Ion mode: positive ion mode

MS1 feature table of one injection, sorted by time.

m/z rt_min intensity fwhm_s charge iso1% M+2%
130.975 6.17 2.6e1 62 - - -
114.973 6.17 2.0e1 11 - - -
119.965 6.17 1.7e1 9 - - -
102.014 6.17 6.1e0 13 - - -
146.073 6.17 6.1e0 10 - - -
697.311 6.21 2.1e1 5 - - -
118.970 6.21 7.9e0 9 - - -
143.004 6.22 1.7e1 13 - - -
663.312 6.24 1.8e1 7 - - -
282.075 6.24 7.1e0 9 - - -
306.872 6.24 6.1e0 11 - - -
211.445 6.26 7.1e0 6 - - -
180.002 6.26 6.1e0 15 - - -
243.902 6.27 1.3e1 10 - - -
236.955 6.27 9.1e0 6 - - -
391.314 6.27 8.1e0 8 - - -
106.912 6.29 4.8e0 10 - - -
161.978 6.33 1.0e1 10 - - -
647.303 6.33 7.1e0 9 - - -
407.775 6.33 6.1e0 8 - - -
149.941 6.34 1.1e1 11 - - -
308.902 6.34 4.1e0 9 - - -
112.965 6.36 1.6e1 31 - - -
189.939 6.36 1.3e1 21 - - -
158.013 6.36 1.1e1 14 - - -
110.979 6.36 8.9e0 10 - - -
208.954 6.36 6.1e0 7 - - -
185.932 6.38 1.6e1 7 - - -
159.975 6.38 1.6e1 10 - - -
153.973 6.38 1.3e1 7 - - -
185.995 6.39 1.2e1 6 - - -
644.277 6.39 4.1e0 7 - - -
124.969 6.41 1.3e1 16 - - -
596.154 6.41 1.3e1 7 - - -
444.790 6.41 6.1e0 6 - - -
231.989 6.43 2.7e1 5 - - -
187.936 6.43 2.3e1 31 - - -
182.976 6.44 2.3e1 8 - - -
153.969 6.44 1.5e1 26 - - -
184.936 6.46 1.6e1 11 - - -
298.872 6.46 1.3e1 8 - - -
291.905 6.46 9.1e0 9 - - -
109.519 6.46 8.1e0 10 - - -
238.904 6.46 5.1e0 7 - - -
100.736 6.46 3.0e0 9 - - -
679.337 6.48 2.3e1 5 - - -
281.067 6.48 1.4e1 15 - - -
126.977 6.48 1.3e1 8 - - -
223.999 6.48 9.1e0 7 - - -
135.124 6.48 7.1e0 7 - - -
174.973 6.48 6.1e0 18 - - -
106.917 6.48 4.1e0 10 - - -
128.047 6.50 5.1e0 6 - - -
447.808 6.50 5.1e0 9 - - -
146.070 6.50 5.1e0 11 - - -
112.022 6.51 2.4e1 12 - - -
297.102 6.51 2.0e1 13 - - -
211.181 6.51 1.7e1 5 - - -
185.938 6.51 1.6e1 14 - - -
243.898 6.51 1.5e1 17 - - -
158.017 6.51 9.1e0 9 - - -
179.077 6.51 6.1e0 8 - - -
108.522 6.53 1.5e1 34 - - -
149.946 6.53 9.1e0 5 - - -
103.968 6.53 7.3e0 11 - - -
180.009 6.53 7.1e0 13 - - -
113.944 6.55 8.1e0 14 - - -
100.460 6.55 3.2e0 10 - - -
112.966 6.56 2.0e1 11 - - -
300.876 6.58 1.2e1 7 - - -
144.972 6.58 7.9e0 8 - - -
171.153 6.60 8.1e0 4 - - -
179.004 6.61 2.0e1 18 - - -
147.948 6.61 1.8e1 9 - - -
298.882 6.61 1.2e1 8 - - -
110.982 6.63 9.8e0 26 - - -
231.062 6.63 4.1e0 8 - - -
397.067 6.67 2.6e1 7 - - -
189.946 6.67 1.0e1 10 - - -
114.970 6.68 2.5e1 8 - - -
128.962 6.68 2.3e1 26 - - -
100.965 6.68 1.7e1 12 - - -
211.937 6.68 5.1e0 13 - - -
124.968 6.70 9.1e0 6 - - -
211.444 6.70 8.1e0 8 - - -
128.958 6.72 1.7e1 6 - - -
561.140 6.72 1.4e1 8 - - -
300.884 6.72 1.2e1 9 - - -
153.136 6.72 9.1e0 13 - - -
101.102 6.72 5.1e0 10 - - -
133.108 6.72 3.0e0 10 - - -
108.969 6.73 2.5e1 32 - - -
663.299 6.73 2.4e1 5 - - -
147.942 6.73 1.8e1 9 - - -
297.097 6.73 1.2e1 6 - - -
127.048 6.73 5.1e0 6 - - -
109.520 6.73 4.1e0 12 - - -
135.936 6.73 3.0e0 10 - - -
241.896 6.75 1.0e1 10 - - -
201.172 6.75 6.1e0 10 - - -
403.763 6.75 5.1e0 6 - - -
135.979 6.77 2.4e1 34 - - -
295.898 6.77 1.1e1 9 - - -
101.078 6.77 6.4e0 6 - - -
281.074 6.78 1.2e1 12 - - -
299.093 6.78 8.1e0 11 - - -
102.018 6.78 7.1e0 8 - - -
111.527 6.78 4.1e0 12 - - -
142.956 6.80 9.5e0 9 - - -
250.878 6.80 6.1e0 11 - - -
181.937 6.82 1.9e1 9 - - -
124.964 6.82 1.3e1 8 - - -
187.938 6.84 2.6e1 13 - - -
171.155 6.84 1.0e1 5 - - -
179.001 6.85 2.1e1 13 - - -
108.519 6.85 1.2e1 9 - - -
593.694 6.85 5.1e0 8 - - -
302.869 6.87 1.1e1 11 - - -
110.979 6.87 8.7e0 4 - - -
189.938 6.89 1.7e1 8 - - -
219.188 6.89 1.3e1 10 - - -
183.936 6.89 1.1e1 18 - - -
195.926 6.89 6.1e0 18 - - -
449.240 6.90 1.2e1 7 - - -
103.968 6.90 1.0e1 20 - - -
100.437 6.90 8.1e0 8 - - -
101.107 6.90 6.1e0 9 - - -
541.186 6.92 1.5e1 8 - - -
693.324 6.94 2.0e1 5 - - -
108.913 6.94 5.1e0 27 - - -
467.255 6.95 1.9e1 4 - - -
633.291 6.95 1.4e1 4 - - -
159.974 6.95 1.0e1 21 - - -
223.081 6.95 9.1e0 10 - - -
265.881 6.95 8.3e0 8 - - -
262.896 6.95 5.1e0 12 - - -
131.984 6.95 4.1e0 9 - - -
615.282 6.97 2.6e1 8 - - -
109.972 6.97 1.0e1 11 - - -
114.977 6.99 2.0e1 12 - - -
313.931 6.99 1.5e1 7 - - -
102.513 6.99 1.3e1 12 - - -
108.523 6.99 1.2e1 8 - - -
100.465 6.99 9.9e0 11 - - -
100.409 6.99 4.2e0 9 - - -
224.001 7.01 1.0e1 7 - - -
293.906 7.02 9.5e0 8 - - -
118.971 7.02 9.1e0 7 - - -
149.031 7.04 1.2e1 14 - - -
189.942 7.06 1.2e1 12 - - -
250.877 7.06 8.1e0 8 - - -
100.967 7.07 2.0e1 29 - - -
313.914 7.07 1.1e1 7 - - -
301.865 7.07 8.4e0 6 - - -
271.093 7.07 3.0e0 7 - - -
109.976 7.09 1.6e1 8 - - -
211.440 7.09 1.1e1 12 - - -
183.979 7.09 5.2e0 8 - - -
267.918 7.11 1.2e1 16 - - -
156.976 7.11 9.1e0 20 - - -
114.973 7.12 2.2e1 10 - - -
155.012 7.12 8.1e0 12 - - -
127.978 7.12 4.1e0 10 - - -
102.513 7.14 1.3e1 6 - - -
144.972 7.14 9.1e0 5 - - -
239.913 7.14 6.1e0 11 - - -
158.014 7.18 1.4e1 10 - - -
185.938 7.19 1.8e1 29 - - -
400.761 7.19 3.3e0 10 - - -
179.002 7.21 1.9e1 20 - - -
135.980 7.23 2.0e1 31 - - -
110.982 7.23 1.3e1 22 - - -
118.966 7.23 1.1e1 13 - - -
102.955 7.23 6.1e0 10 - - -
108.910 7.23 5.1e0 10 - - -
391.311 7.24 1.4e1 10 - - -
202.433 7.24 1.0e1 6 - - -
126.975 7.24 9.1e0 8 - - -
155.985 7.24 6.1e0 8 - - -
121.966 7.24 4.1e0 10 - - -
291.909 7.26 9.1e0 8 - - -
155.012 7.26 8.1e0 12 - - -
153.971 7.28 1.9e1 11 - - -
259.868 7.28 1.1e1 8 - - -
161.981 7.28 1.0e1 16 - - -
241.210 7.28 4.1e0 6 - - -
119.966 7.29 1.7e1 17 - - -
189.939 7.29 1.4e1 8 - - -
102.512 7.29 1.2e1 6 - - -
243.900 7.33 2.3e1 7 - - -
124.967 7.33 1.4e1 20 - - -
133.933 7.33 6.1e0 9 - - -
267.913 7.35 1.3e1 8 - - -
118.972 7.35 6.1e0 10 - - -
128.961 7.36 2.5e1 85 - - -
300.879 7.36 1.0e1 10 - - -
147.967 7.38 1.2e1 13 - - -
153.139 7.38 7.1e0 9 - - -
293.895 7.38 6.1e0 7 - - -
298.875 7.40 1.1e1 8 - - -
